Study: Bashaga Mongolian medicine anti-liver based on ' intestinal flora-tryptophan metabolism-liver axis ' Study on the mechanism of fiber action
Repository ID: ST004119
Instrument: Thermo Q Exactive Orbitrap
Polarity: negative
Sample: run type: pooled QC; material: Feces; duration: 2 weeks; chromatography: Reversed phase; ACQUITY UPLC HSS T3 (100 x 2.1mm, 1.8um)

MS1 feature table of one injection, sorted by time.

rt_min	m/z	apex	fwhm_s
4.27	301.2019	1.4e6	9
4.27	401.0875	8.1e5	9
4.27	265.1444	7.0e5	9
4.30	297.1131	1.6e7	9
4.30	360.1088	5.3e6	9
4.30	453.2857	2.5e6	11
4.30	397.0377	7.7e5	6
4.30	553.2107	5.9e5	9
4.34	487.3064	2.2e6	13
4.41	291.1238	1.2e6	9
4.41	287.2227	6.0e5	9
4.45	229.1441	2.7e7	9
4.45	331.2490	4.5e6	11
4.45	225.1492	1.1e6	11
4.45	251.1263	7.7e5	11
4.45	453.2623	6.9e5	17
4.45	329.0692	5.7e5	13
4.49	257.0819	1.0e6	11
4.49	473.3271	1.0e6	15
4.56	375.1847	1.5e6	9
4.60	471.3115	1.7e6	9
4.60	453.2859	1.4e6	9
4.60	327.2178	7.8e5	15
4.63	407.2803	9.5e5	13
4.78	195.9053	1.4e6	52
4.82	241.8987	3.1e6	50
4.82	377.2004	7.4e5	11
4.82	421.2597	7.0e5	9
4.82	267.1602	6.7e5	9
4.85	484.3029	8.4e5	7
4.89	473.3273	1.8e6	11
4.89	221.0815	1.1e6	9
5.00	329.2333	1.3e6	31
5.00	122.8930	9.6e5	35
5.00	487.3430	8.5e5	11
5.00	243.8989	7.3e5	37
5.00	501.3223	5.4e5	9
5.07	293.1759	1.5e6	9
5.07	193.0863	1.0e6	9
5.11	407.2803	8.6e5	13
5.18	539.3048	6.3e5	11
5.21	197.8073	1.1e7	17
5.21	195.8103	8.4e6	28
5.21	487.3429	1.5e6	9
5.21	141.8670	1.1e6	30
5.21	201.8014	9.9e5	28
5.21	162.8381	9.9e5	20
5.21	160.8410	9.9e5	28
5.21	222.8294	7.1e5	41
5.21	224.8265	6.1e5	61
5.25	437.2907	1.1e7	11
5.25	391.2853	5.8e6	11
5.25	783.5773	1.6e6	9
5.29	359.1898	7.9e6	11
5.29	257.1757	3.0e6	6
5.29	146.9649	2.8e6	11
5.29	315.2541	2.2e6	9
5.29	537.2156	2.0e6	11
5.29	187.8602	1.6e6	39
5.29	165.0184	7.9e5	11
5.29	473.3274	7.1e5	11
5.32	143.8641	5.8e5	28
5.36	537.2889	1.7e6	11
5.36	471.3114	1.6e6	15
5.39	595.3499	1.1e7	9
5.39	216.8764	7.4e5	91
5.39	658.3453	6.7e5	9
5.43	215.0093	1.1e6	364
5.54	293.1758	2.2e6	11
5.54	499.3065	6.6e5	11
5.57	435.2750	1.2e7	9
5.57	389.2696	5.3e6	9
5.57	473.3272	8.2e5	11
5.61	535.1998	9.4e5	11
5.61	311.2227	8.6e5	13
5.68	313.2384	2.0e6	9
5.72	315.2541	6.3e6	15
5.72	580.3276	5.4e5	11
5.79	309.1708	1.7e6	9
5.83	473.3272	5.9e6	11
5.83	483.2729	3.5e6	22
5.86	391.2854	4.1e6	15
5.90	424.2470	8.9e6	9
6.01	420.2504	6.8e5	9
6.01	374.2447	6.5e5	9
6.04	580.3277	6.4e5	9
6.08	321.2070	2.0e6	9
6.08	122.8929	7.9e5	15
6.12	438.2624	3.9e6	9
6.12	311.2228	2.4e6	11
6.12	239.1286	1.9e6	11
6.12	195.1383	1.6e6	9
6.12	305.1758	6.7e5	6
6.19	195.9053	2.0e6	87
6.22	293.1759	8.9e5	9
6.26	313.2385	2.5e6	17
6.30	146.9375	3.8e6	202
6.30	389.2698	1.0e6	13
6.30	102.9475	8.5e5	63
6.33	535.2734	8.9e5	11
